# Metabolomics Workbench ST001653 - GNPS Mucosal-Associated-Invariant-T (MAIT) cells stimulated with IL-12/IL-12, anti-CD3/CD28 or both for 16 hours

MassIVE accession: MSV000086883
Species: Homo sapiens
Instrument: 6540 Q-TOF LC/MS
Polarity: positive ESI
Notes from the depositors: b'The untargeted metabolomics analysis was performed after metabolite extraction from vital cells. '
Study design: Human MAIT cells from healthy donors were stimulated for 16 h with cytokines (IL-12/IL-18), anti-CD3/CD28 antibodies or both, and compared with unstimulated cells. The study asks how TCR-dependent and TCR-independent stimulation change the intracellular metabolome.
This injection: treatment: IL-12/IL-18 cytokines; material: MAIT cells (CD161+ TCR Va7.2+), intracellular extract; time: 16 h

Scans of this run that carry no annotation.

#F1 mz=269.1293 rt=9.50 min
peak_list = {
    258.174: 16,
    252.905: 22,
    251.121: 15,
    229.842: 41,
    203.108: 30,
    202.107: 45,
    168.117: 15,
    162.075: 17,
    153.051: 38,
    146.117: 21,
    145.047: 100,
    143.092: 27,
    140.142: 59,
    125.002: 24,
    99.045: 39,
    95.084: 31,
    85.064: 46,
    84.960: 35
}

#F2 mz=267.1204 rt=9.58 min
peak_list = {
    247.059: 100,
    232.899: 21,
    228.980: 36,
    223.141: 46,
    218.954: 17,
    211.089: 26,
    208.116: 78,
    195.121: 57,
    179.101: 17,
    147.844: 58,
    139.886: 81,
    138.020: 41,
    118.918: 55,
    108.082: 71,
    91.053: 52,
    84.959: 57,
    82.946: 67,
    74.062: 60
}

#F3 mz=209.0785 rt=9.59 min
peak_list = {
    185.945: 7,
    183.836: 35,
    180.061: 5,
    162.949: 6,
    162.893: 100,
    156.891: 13,
    154.011: 3,
    153.019: 4,
    152.979: 48,
    138.958: 8,
    138.065: 47,
    127.045: 2,
    126.982: 48,
    122.970: 86,
    105.980: 7,
    99.937: 6,
    73.063: 6
}

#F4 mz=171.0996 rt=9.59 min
peak_list = {
    138.962: 32,
    131.949: 15,
    131.930: 14,
    122.969: 51,
    112.998: 4,
    112.956: 53,
    104.955: 9,
    101.939: 56,
    100.930: 24,
    97.011: 2,
    96.961: 100,
    91.004: 6,
    90.903: 19,
    87.002: 4,
    86.953: 80,
    85.943: 14,
    85.101: 5,
    85.063: 49
}

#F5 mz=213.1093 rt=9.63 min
peak_list = {
    213.107: 33,
    136.960: 5,
    136.910: 72,
    131.052: 7,
    128.959: 8,
    128.066: 26,
    126.973: 88,
    125.049: 7,
    125.003: 53,
    113.105: 69,
    101.968: 7,
    101.938: 81,
    96.961: 63,
    96.925: 50,
    96.077: 5,
    96.060: 8,
    96.021: 100,
    88.074: 31
}

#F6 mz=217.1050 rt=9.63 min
peak_list = {
    217.103: 53,
    209.888: 23,
    200.163: 100,
    199.050: 25,
    198.928: 24,
    191.117: 27,
    160.986: 34,
    141.046: 13,
    128.942: 29,
    112.047: 27,
    109.065: 17,
    99.043: 49,
    97.000: 9,
    95.084: 30,
    84.082: 50,
    82.074: 34,
    62.083: 8,
    62.061: 78
}

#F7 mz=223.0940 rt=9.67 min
peak_list = {
    206.118: 48,
    185.012: 40,
    156.888: 46,
    153.908: 28,
    149.023: 75,
    146.052: 61,
    141.934: 41,
    137.961: 100,
    126.052: 32,
    124.947: 76,
    124.006: 70,
    114.946: 79,
    113.939: 79,
    97.992: 58,
    97.944: 83,
    84.958: 71,
    79.945: 82,
    60.052: 93
}

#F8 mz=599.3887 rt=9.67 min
peak_list = {
    599.388: 100,
    518.752: 4,
    500.299: 10,
    499.294: 6,
    490.891: 9,
    489.884: 10,
    455.229: 8,
    444.888: 6,
    443.798: 11,
    427.410: 5,
    424.302: 4,
    416.888: 5,
    393.710: 7,
    385.272: 5,
    298.202: 28,
    216.120: 9,
    215.039: 5,
    184.170: 26
}

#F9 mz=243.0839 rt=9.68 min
peak_list = {
    228.231: 6,
    228.193: 64,
    207.134: 42,
    201.021: 16,
    176.962: 74,
    158.149: 16,
    146.095: 53,
    87.098: 81,
    86.094: 6,
    85.069: 7,
    85.028: 100,
    72.952: 6,
    72.935: 50
}

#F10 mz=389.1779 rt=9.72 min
peak_list = {
    389.178: 100,
    382.040: 6,
    381.674: 2,
    354.698: 5,
    329.800: 2,
    327.727: 3,
    307.054: 4,
    291.930: 4,
    274.967: 7,
    231.070: 7,
    213.211: 2,
    203.111: 11,
    202.104: 5,
    161.100: 8,
    155.067: 12,
    136.078: 11,
    132.063: 9,
    123.112: 6
}

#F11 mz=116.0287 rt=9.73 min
peak_list = {
    75.042: 3,
    75.002: 100,
    74.962: 4,
    74.938: 55,
    72.986: 29
}

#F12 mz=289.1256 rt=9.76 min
peak_list = {
    289.128: 67,
    258.813: 10,
    243.119: 44,
    230.124: 42,
    210.860: 36,
    208.910: 19,
    206.783: 18,
    202.104: 44,
    193.140: 28,
    163.096: 12,
    128.107: 31,
    123.117: 100,
    121.028: 37,
    120.044: 61,
    103.012: 15,
    102.093: 88,
    100.075: 47,
    84.079: 28
}

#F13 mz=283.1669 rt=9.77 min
peak_list = {
    280.823: 42,
    239.147: 37,
    237.841: 5,
    226.027: 40,
    225.261: 18,
    225.071: 13,
    204.059: 6,
    204.030: 27,
    202.034: 36,
    200.992: 4,
    200.926: 56,
    176.056: 31,
    167.038: 18,
    156.073: 27,
    133.083: 11,
    97.968: 36,
    89.058: 100,
    72.082: 27
}

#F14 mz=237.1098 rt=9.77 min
peak_list = {
    237.107: 38,
    208.981: 83,
    181.017: 49,
    177.165: 9,
    176.046: 9,
    176.030: 29,
    156.926: 7,
    156.888: 76,
    152.067: 79,
    133.055: 22,
    132.036: 82,
    131.167: 10,
    125.953: 27,
    120.090: 100,
    91.891: 19,
    91.031: 13,
    89.073: 13,
    89.056: 12
}

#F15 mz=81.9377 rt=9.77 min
peak_list = {
    81.937: 100,
    77.972: 4,
    77.944: 59
}

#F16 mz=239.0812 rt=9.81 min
peak_list = {
    239.084: 43,
    224.169: 2,
    224.104: 35,
    222.911: 23,
    186.917: 14,
    179.064: 19,
    178.929: 26,
    167.128: 3,
    167.065: 51,
    163.085: 6,
    159.157: 6,
    151.987: 34,
    138.017: 4,
    137.950: 100,
    127.073: 29,
    121.087: 29,
    108.069: 4,
    101.058: 42
}

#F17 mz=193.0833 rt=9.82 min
peak_list = {
    180.006: 64,
    148.824: 3,
    135.090: 3,
    135.045: 45,
    134.932: 4,
    134.894: 33,
    108.000: 3,
    107.960: 39,
    107.015: 100,
    106.954: 52,
    104.976: 6,
    104.955: 39,
    98.120: 9,
    75.063: 35,
    66.957: 3,
    66.933: 25,
    63.989: 12
}

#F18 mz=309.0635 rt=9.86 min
peak_list = {
    293.181: 9,
    293.147: 64,
    291.116: 71,
    273.903: 6,
    273.844: 67,
    266.879: 9,
    253.114: 33,
    249.182: 7,
    249.108: 100,
    226.076: 9,
    222.914: 36,
    194.921: 30,
    178.019: 79,
    156.134: 8,
    156.100: 80,
    141.959: 8,
    125.018: 59,
    123.115: 48
}

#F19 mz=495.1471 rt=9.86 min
peak_list = {
    495.144: 100,
    470.901: 6,
    459.307: 3,
    458.857: 5,
    450.825: 2,
    450.767: 18,
    409.921: 1,
    409.808: 30,
    405.687: 8,
    400.468: 7,
    390.422: 2,
    390.398: 2,
    390.342: 26,
    311.103: 9,
    302.893: 13,
    280.849: 1,
    280.795: 14,
    119.084: 4
}

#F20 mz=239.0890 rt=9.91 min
peak_list = {
    223.099: 35,
    206.899: 8,
    206.872: 31,
    204.901: 41,
    195.031: 28,
    169.090: 31,
    168.136: 49,
    164.919: 39,
    154.056: 11,
    100.110: 59,
    93.070: 38,
    90.063: 20,
    89.101: 7,
    89.084: 10,
    89.059: 100,
    84.958: 19,
    81.069: 34,
    73.064: 43
}

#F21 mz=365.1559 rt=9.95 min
peak_list = {
    365.157: 100,
    321.119: 13,
    309.134: 15,
    260.867: 21,
    259.086: 9,
    246.134: 10,
    239.117: 22,
    234.073: 10,
    234.014: 9,
    233.066: 28,
    215.061: 11,
    205.068: 13,
    203.050: 12,
    189.044: 11,
    187.026: 10,
    153.900: 15,
    137.063: 9,
    100.992: 11
}

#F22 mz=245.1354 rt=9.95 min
peak_list = {
    245.134: 100,
    226.848: 14,
    204.058: 43,
    182.151: 6,
    158.929: 35,
    150.086: 35,
    147.096: 55,
    142.122: 25,
    125.973: 5,
    112.007: 22,
    103.112: 3,
    103.073: 44,
    97.989: 49,
    85.026: 44,
    84.960: 3,
    74.931: 12
}

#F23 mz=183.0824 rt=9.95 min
peak_list = {
    145.016: 47,
    139.046: 30,
    136.989: 8,
    117.038: 56,
    111.044: 35,
    102.946: 22,
    99.967: 15,
    98.968: 18,
    97.969: 100,
    97.945: 20,
    96.960: 12,
    96.938: 15,
    96.051: 17,
    95.027: 23,
    86.059: 12,
    84.958: 37,
    84.944: 6,
    79.051: 12
}

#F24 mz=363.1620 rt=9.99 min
peak_list = {
    363.163: 100,
    326.846: 7,
    305.159: 19,
    277.095: 15,
    252.813: 12,
    233.069: 25,
    225.801: 12,
    212.163: 14,
    203.053: 15,
    202.105: 12,
    185.046: 9,
    169.014: 9,
    152.054: 12,
    135.027: 11,
    129.877: 10,
    109.099: 8,
    100.990: 13,
    84.959: 12
}

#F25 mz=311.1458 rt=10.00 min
peak_list = {
    311.142: 100,
    293.135: 15,
    276.899: 12,
    275.956: 13,
    253.917: 42,
    249.143: 43,
    239.986: 10,
    239.942: 87,
    234.932: 22,
    230.934: 38,
    213.038: 13,
    202.235: 10,
    184.131: 68,
    180.087: 27,
    177.018: 20,
    110.032: 23,
    95.008: 65,
    84.959: 36
}

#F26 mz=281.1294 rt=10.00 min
peak_list = {
    265.154: 24,
    225.108: 24,
    220.083: 56,
    204.811: 48,
    202.150: 4,
    202.107: 38,
    178.027: 4,
    178.007: 10,
    177.969: 65,
    176.892: 7,
    174.973: 17,
    159.067: 29,
    138.009: 48,
    135.889: 16,
    112.106: 3,
    112.050: 100,
    97.969: 81,
    84.960: 44
}

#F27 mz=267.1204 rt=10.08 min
peak_list = {
    260.197: 5,
    260.131: 85,
    251.265: 22,
    232.899: 18,
    211.988: 7,
    211.924: 87,
    209.126: 3,
    209.078: 75,
    205.081: 6,
    179.189: 3,
    179.104: 100,
    165.881: 12,
    157.910: 7,
    157.897: 19,
    103.036: 64,
    100.870: 22,
    96.921: 22,
    85.064: 41
}

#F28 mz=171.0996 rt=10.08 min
peak_list = {
    164.075: 6,
    153.011: 4,
    152.978: 48,
    143.073: 8,
    131.928: 14,
    131.080: 6,
    101.938: 20,
    100.931: 50,
    96.992: 4,
    96.960: 100,
    90.925: 3,
    90.902: 27,
    81.985: 4,
    81.961: 25,
    79.051: 10,
    70.065: 59
}

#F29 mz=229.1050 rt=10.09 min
peak_list = {
    229.109: 37,
    200.873: 5,
    200.844: 35,
    200.161: 34,
    198.931: 36,
    188.009: 15,
    183.148: 38,
    171.033: 20,
    168.079: 7,
    156.888: 14,
    152.973: 17,
    137.035: 17,
    124.083: 49,
    123.012: 21,
    107.127: 6,
    107.083: 63,
    84.959: 100,
    82.979: 24
}

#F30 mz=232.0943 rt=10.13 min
peak_list = {
    161.881: 8,
    154.911: 60,
    153.026: 37,
    147.927: 23,
    129.105: 19,
    125.871: 11,
    125.123: 11,
    125.096: 80,
    123.150: 9,
    123.116: 82,
    115.006: 56,
    114.988: 38,
    109.032: 25,
    94.943: 77,
    85.028: 7,
    84.959: 71,
    84.110: 8,
    84.079: 100
}

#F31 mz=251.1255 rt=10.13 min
peak_list = {
    251.127: 100,
    246.780: 16,
    218.937: 35,
    202.919: 9,
    202.106: 43,
    199.799: 26,
    164.910: 92,
    153.200: 20,
    146.987: 56,
    137.962: 98,
    133.928: 17,
    128.028: 81,
    125.098: 97,
    110.896: 20,
    93.971: 9,
    86.982: 16,
    84.959: 71,
    64.892: 7
}

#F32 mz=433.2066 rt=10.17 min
peak_list = {
    433.203: 100,
    377.046: 4,
    372.013: 13,
    369.894: 4,
    359.203: 7,
    356.860: 3,
    349.825: 1,
    349.772: 13,
    304.123: 4,
    295.802: 1,
    291.081: 2,
    289.153: 5,
    284.120: 7,
    245.032: 6,
    233.065: 9,
    229.931: 4,
    164.811: 3,
    156.071: 4
}

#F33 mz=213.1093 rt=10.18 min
peak_list = {
    199.100: 31,
    187.187: 9,
    172.110: 67,
    163.974: 4,
    163.919: 4,
    163.880: 37,
    157.192: 4,
    140.922: 47,
    135.081: 19,
    124.964: 45,
    120.933: 4,
    120.907: 8,
    120.875: 100,
    109.063: 56,
    84.986: 5,
    84.960: 77,
    83.051: 8,
    68.982: 34
}

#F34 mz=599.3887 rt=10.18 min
peak_list = {
    599.389: 100,
    590.701: 6,
    584.578: 11,
    582.888: 10,
    581.866: 9,
    570.409: 7,
    557.423: 6,
    486.028: 7,
    456.849: 29,
    440.762: 7,
    440.720: 31,
    403.051: 13,
    347.047: 14,
    340.002: 7,
    216.130: 39,
    200.166: 11,
    169.140: 6,
    144.827: 6
}

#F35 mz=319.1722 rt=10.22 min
peak_list = {
    319.173: 100,
    286.140: 8,
    254.841: 10,
    233.067: 18,
    226.213: 9,
    192.841: 7,
    189.042: 27,
    188.901: 16,
    173.026: 10,
    157.874: 21,
    148.061: 17,
    137.117: 13,
    124.118: 35,
    123.115: 11,
    116.067: 19,
    102.091: 16,
    91.979: 8,
    86.094: 45
}

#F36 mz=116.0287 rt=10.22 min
peak_list = {
    92.038: 5,
    74.973: 5,
    74.957: 6,
    74.931: 100,
    73.029: 69,
    72.988: 79,
    72.079: 52,
    69.946: 50,
    67.932: 32,
    62.981: 85
}

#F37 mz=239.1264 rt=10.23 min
peak_list = {
    222.914: 17,
    210.113: 4,
    200.910: 55,
    195.093: 31,
    195.006: 23,
    194.218: 2,
    194.160: 8,
    194.116: 50,
    194.086: 100,
    193.114: 8,
    193.083: 43,
    193.056: 72,
    168.998: 29,
    161.186: 5,
    152.901: 30,
    147.079: 75,
    84.959: 58
}

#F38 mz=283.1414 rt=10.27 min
peak_list = {
    274.745: 7,
    229.898: 9,
    226.992: 61,
    221.883: 21,
    200.863: 8,
    196.154: 9,
    196.101: 100,
    193.145: 4,
    193.091: 47,
    179.032: 48,
    177.888: 4,
    153.018: 39,
    145.049: 38,
    144.960: 10,
    134.998: 82,
    112.989: 66,
    103.005: 6,
    89.058: 98
}

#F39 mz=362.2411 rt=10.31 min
peak_list = {
    362.240: 100,
    347.177: 9,
    345.094: 14,
    326.849: 17,
    304.912: 9,
    295.209: 9,
    289.027: 24,
    272.821: 9,
    244.116: 7,
    214.915: 13,
    203.049: 14,
    200.066: 17,
    189.047: 8,
    185.041: 17,
    181.055: 8,
    161.016: 17,
    152.148: 9,
    123.115: 28
}

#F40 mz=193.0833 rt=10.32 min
peak_list = {
    193.080: 31,
    180.035: 29,
    178.097: 4,
    178.062: 32,
    149.996: 10,
    132.903: 13,
    125.109: 7,
    122.968: 55,
    118.073: 47,
    108.972: 27,
    107.960: 35,
    96.975: 8,
    96.959: 33,
    84.992: 5,
    84.959: 100,
    69.007: 3,
    68.981: 44,
    67.944: 26
}

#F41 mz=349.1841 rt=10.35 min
peak_list = {
    349.181: 100,
    331.137: 5,
    312.878: 9,
    306.174: 2,
    260.153: 3,
    241.212: 1,
    227.980: 4,
    214.920: 6,
    202.105: 17,
    199.093: 2,
    194.246: 2,
    194.223: 2,
    189.045: 2,
    140.915: 4,
    99.043: 6,
    69.035: 8,
    60.067: 1,
    60.043: 10
}

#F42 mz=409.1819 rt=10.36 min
peak_list = {
    409.180: 100,
    393.049: 19,
    376.767: 4,
    369.779: 6,
    365.149: 16,
    309.282: 3,
    304.135: 6,
    286.799: 14,
    286.332: 5,
    267.167: 15,
    241.040: 6,
    208.917: 4,
    208.890: 29,
    189.041: 13,
    185.088: 10,
    180.922: 25,
    129.099: 27,
    86.095: 12
}

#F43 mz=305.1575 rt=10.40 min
peak_list = {
    305.156: 100,
    303.285: 5,
    268.941: 1,
    268.903: 11,
    261.095: 3,
    255.132: 2,
    213.041: 14,
    200.001: 1,
    199.906: 16,
    187.184: 2,
    171.082: 7,
    153.068: 7,
    117.137: 1,
    117.110: 14,
    90.975: 19,
    84.079: 11,
    81.070: 23,
    72.080: 23
}

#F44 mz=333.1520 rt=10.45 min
peak_list = {
    333.151: 100,
    316.980: 19,
    298.846: 13,
    297.949: 8,
    279.895: 6,
    279.307: 3,
    254.860: 14,
    227.116: 10,
    217.060: 15,
    211.105: 23,
    205.085: 2,
    203.110: 11,
    156.082: 2,
    156.073: 3,
    151.200: 1,
    146.108: 2,
    146.059: 32,
    83.048: 9
}

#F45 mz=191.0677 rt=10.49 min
peak_list = {
    152.981: 35,
    123.000: 3,
    122.967: 47,
    110.923: 87,
    109.003: 2,
    108.972: 30,
    104.083: 3,
    88.895: 3,
    88.884: 6,
    86.095: 30,
    85.009: 3,
    84.958: 100
}

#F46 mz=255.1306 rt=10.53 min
peak_list = {
    255.127: 15,
    208.236: 11,
    208.129: 100,
    198.913: 16,
    179.991: 25,
    169.030: 35,
    168.137: 52,
    152.066: 27,
    147.077: 36,
    140.917: 36,
    139.913: 23,
    124.121: 41,
    123.118: 59,
    107.059: 14,
    98.062: 28,
    88.951: 23,
    84.957: 15,
    71.086: 33
}

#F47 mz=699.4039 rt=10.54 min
peak_list = {
    699.405: 100,
    683.647: 4,
    682.849: 13,
    681.301: 6,
    655.203: 4,
    633.349: 37,
    618.725: 5,
    587.749: 11,
    582.890: 14,
    530.645: 16,
    517.602: 5,
    507.139: 14,
    497.726: 4,
    495.221: 16,
    448.113: 8,
    374.004: 5,
    342.240: 11,
    131.093: 13
}

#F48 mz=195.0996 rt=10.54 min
peak_list = {
    161.045: 7,
    156.978: 7,
    156.928: 79,
    152.143: 3,
    152.105: 26,
    149.095: 33,
    138.964: 34,
    136.893: 100,
    135.917: 2,
    135.902: 6,
    135.869: 50,
    125.107: 3,
    125.005: 4,
    124.963: 64,
    89.085: 5,
    89.056: 49,
    71.018: 35
}

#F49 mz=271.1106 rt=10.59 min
peak_list = {
    256.228: 7,
    244.101: 4,
    244.045: 68,
    210.080: 36,
    209.082: 12,
    209.020: 14,
    163.118: 4,
    163.074: 64,
    149.133: 4,
    149.094: 84,
    137.095: 57,
    132.099: 39,
    101.950: 59,
    88.951: 54,
    85.121: 15,
    84.959: 16,
    60.078: 9,
    60.044: 100
}

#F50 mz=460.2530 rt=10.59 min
peak_list = {
    460.249: 86,
    429.756: 23,
    396.856: 39,
    396.818: 52,
    375.008: 40,
    345.265: 41,
    321.156: 26,
    319.820: 27,
    298.197: 35,
    262.126: 46,
    246.130: 77,
    216.124: 76,
    161.106: 70,
    159.062: 100,
    123.114: 62,
    99.044: 46,
    84.961: 31,
    72.081: 47
}

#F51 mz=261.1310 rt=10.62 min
peak_list = {
    261.130: 100,
    232.872: 9,
    212.978: 4,
    212.940: 30,
    186.785: 2,
    176.791: 2,
    144.918: 15,
    136.875: 2,
    136.058: 6,
    129.100: 3,
    129.067: 29,
    120.021: 14,
    110.020: 19,
    97.034: 2,
    96.995: 29,
    80.946: 32
}

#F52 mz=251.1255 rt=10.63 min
peak_list = {
    244.236: 8,
    236.096: 69,
    209.124: 6,
    209.105: 7,
    209.063: 97,
    205.973: 6,
    193.870: 22,
    190.969: 31,
    181.140: 12,
    181.103: 70,
    173.080: 12,
    163.840: 37,
    155.917: 14,
    155.896: 38,
    109.050: 3,
    109.017: 48,
    73.085: 100,
    64.012: 33
}

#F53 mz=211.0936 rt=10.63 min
peak_list = {
    195.092: 54,
    165.831: 56,
    152.977: 21,
    138.987: 8,
    138.963: 34,
    137.127: 15,
    137.096: 100,
    124.964: 56,
    119.065: 66,
    105.034: 49,
    97.025: 56,
    84.958: 71,
    77.064: 9,
    77.038: 88
}

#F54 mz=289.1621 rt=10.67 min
peak_list = {
    289.161: 100,
    209.086: 2,
    209.045: 19,
    208.109: 8,
    207.940: 2,
    204.157: 5,
    201.075: 3,
    188.907: 7,
    166.049: 12,
    157.874: 4,
    145.048: 8,
    142.018: 14,
    108.910: 2,
    97.098: 1,
    97.063: 31,
    93.056: 10,
    84.960: 10,
    81.068: 14
}

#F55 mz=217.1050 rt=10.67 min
peak_list = {
    217.106: 72,
    200.912: 6,
    178.963: 35,
    177.151: 19,
    164.974: 5,
    136.929: 100,
    131.045: 19,
    129.088: 13,
    111.043: 17,
    81.111: 3,
    81.091: 3,
    81.067: 44,
    81.007: 6,
    80.973: 94
}

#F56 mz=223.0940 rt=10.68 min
peak_list = {
    208.129: 45,
    184.882: 44,
    161.019: 4,
    160.968: 64,
    152.977: 42,
    149.022: 17,
    141.020: 6,
    140.959: 100,
    136.109: 72,
    136.005: 16,
    125.069: 14,
    125.060: 25,
    97.946: 58,
    93.036: 40,
    86.996: 17,
    84.983: 9,
    84.959: 65,
    82.107: 6
}

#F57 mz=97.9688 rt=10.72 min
peak_list = {
    93.113: 5,
    93.056: 100,
    61.169: 17
}

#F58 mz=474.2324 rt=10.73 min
peak_list = {
    474.236: 31,
    445.450: 10,
    431.024: 19,
    428.847: 10,
    375.442: 31,
    372.884: 13,
    343.104: 26,
    303.142: 24,
    261.113: 10,
    260.114: 38,
    244.117: 10,
    243.139: 36,
    217.125: 45,
    216.122: 100,
    203.057: 20,
    157.168: 23,
    123.116: 66,
    102.091: 30
}

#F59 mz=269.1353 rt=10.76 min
peak_list = {
    269.134: 100,
    209.116: 39,
    184.166: 3,
    184.130: 38,
    181.085: 28,
    181.012: 27,
    170.214: 6,
    156.924: 3,
    156.888: 43,
    152.908: 26,
    150.910: 21,
    139.071: 26,
    106.027: 4,
    97.940: 5,
    93.071: 27,
    91.006: 3,
    90.984: 3,
    90.951: 52
}

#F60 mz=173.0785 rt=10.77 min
peak_list = {
    129.988: 69,
    127.896: 3,
    124.987: 10,
    102.945: 3,
    101.938: 70,
    101.099: 15,
    96.960: 100,
    92.903: 33,
    91.090: 3,
    91.054: 47,
    86.093: 29,
    85.973: 3,
    85.944: 27,
    72.984: 28
}

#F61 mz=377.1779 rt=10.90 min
peak_list = {
    377.176: 100,
    320.354: 27,
    282.054: 21,
    252.129: 18,
    240.880: 16,
    237.874: 20,
    233.007: 8,
    220.860: 9,
    214.917: 16,
    176.888: 12,
    161.015: 22,
    159.063: 9,
    157.077: 8,
    124.014: 15,
    102.090: 12,
    95.971: 11,
    86.099: 41,
    70.065: 13
}

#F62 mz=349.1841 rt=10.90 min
peak_list = {
    349.183: 100,
    333.133: 2,
    333.083: 15,
    315.178: 3,
    305.788: 7,
    297.013: 12,
    292.775: 7,
    290.971: 8,
    282.987: 6,
    252.155: 17,
    233.850: 2,
    233.189: 2,
    231.156: 11,
    216.119: 22,
    161.810: 3,
    123.115: 19,
    111.078: 17,
    90.973: 6
}

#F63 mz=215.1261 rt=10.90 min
peak_list = {
    198.931: 42,
    156.954: 43,
    155.069: 65,
    141.911: 60,
    140.917: 10,
    133.998: 8,
    126.959: 39,
    126.126: 11,
    123.881: 16,
    112.121: 8,
    112.075: 100,
    111.043: 48,
    98.883: 11,
    94.087: 9,
    94.063: 76,
    81.071: 51,
    75.936: 35,
    60.045: 50
}

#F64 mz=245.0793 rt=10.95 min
peak_list = {
    205.965: 42,
    187.951: 5,
    187.906: 95,
    181.018: 100,
    169.068: 12,
    169.046: 41,
    164.115: 36,
    163.043: 59,
    160.089: 6,
    160.045: 71,
    158.933: 4,
    158.902: 36,
    139.019: 27,
    99.094: 3,
    99.043: 87,
    96.043: 88
}

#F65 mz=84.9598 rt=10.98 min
peak_list = {
    64.618: 57,
    62.879: 100
}

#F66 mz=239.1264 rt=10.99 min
peak_list = {
    239.126: 28,
    236.010: 8,
    193.961: 22,
    168.148: 7,
    159.113: 5,
    159.054: 82,
    155.033: 18,
    154.963: 100,
    148.934: 37,
    125.069: 5,
    125.028: 77,
    97.992: 51,
    95.050: 38,
    84.089: 12
}

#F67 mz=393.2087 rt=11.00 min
peak_list = {
    393.205: 100,
    384.007: 9,
    360.815: 17,
    349.826: 10,
    314.855: 21,
    307.336: 55,
    305.091: 7,
    305.058: 45,
    283.940: 38,
    277.139: 27,
    231.732: 12,
    223.089: 24,
    173.047: 43,
    150.110: 40,
    136.152: 9,
    116.042: 11,
    90.920: 7,
    87.100: 58
}

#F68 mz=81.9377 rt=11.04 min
peak_list = {
    81.937: 100,
    79.968: 3,
    79.941: 63,
    65.340: 10,
    61.133: 31
}

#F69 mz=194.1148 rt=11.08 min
peak_list = {
    153.056: 49,
    151.076: 75,
    123.023: 9,
    122.969: 100,
    85.950: 7,
    68.931: 89
}

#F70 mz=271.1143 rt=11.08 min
peak_list = {
    271.114: 15,
    223.799: 6,
    212.223: 4,
    212.200: 7,
    212.163: 67,
    211.901: 18,
    207.051: 19,
    202.124: 4,
    188.910: 36,
    169.083: 100,
    167.128: 5,
    167.103: 22,
    144.936: 13,
    124.073: 6,
    124.045: 57,
    123.072: 5,
    123.040: 80,
    64.979: 4
}

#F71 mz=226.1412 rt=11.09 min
peak_list = {
    209.932: 4,
    209.911: 7,
    209.868: 81,
    175.111: 38,
    148.073: 45,
    140.088: 7,
    140.014: 4,
    139.963: 59,
    136.155: 3,
    121.879: 11,
    121.096: 11,
    120.036: 66,
    108.851: 13,
    97.944: 79,
    97.089: 7,
    97.064: 36,
    72.937: 100
}

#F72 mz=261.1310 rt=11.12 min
peak_list = {
    261.131: 100,
    236.857: 10,
    206.833: 3,
    201.858: 25,
    187.871: 15,
    174.145: 25,
    167.021: 3,
    166.994: 17,
    159.919: 16,
    154.946: 12,
    151.917: 5,
    137.055: 12,
    135.094: 14,
    132.867: 13,
    129.073: 16,
    120.883: 7,
    85.113: 9,
    84.961: 17
}

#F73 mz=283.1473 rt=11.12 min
peak_list = {
    283.150: 100,
    278.993: 11,
    265.139: 31,
    251.089: 15,
    247.873: 38,
    235.058: 17,
    224.913: 24,
    209.202: 12,
    201.013: 19,
    188.038: 36,
    184.059: 35,
    167.125: 45,
    166.014: 12,
    162.073: 25,
    139.068: 10,
    105.051: 13,
    84.958: 63,
    70.065: 37
}

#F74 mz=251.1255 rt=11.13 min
peak_list = {
    251.126: 100,
    233.106: 40,
    205.062: 24,
    204.947: 27,
    200.257: 5,
    183.222: 10,
    128.943: 54,
    103.113: 4,
    103.076: 31,
    62.061: 55
}
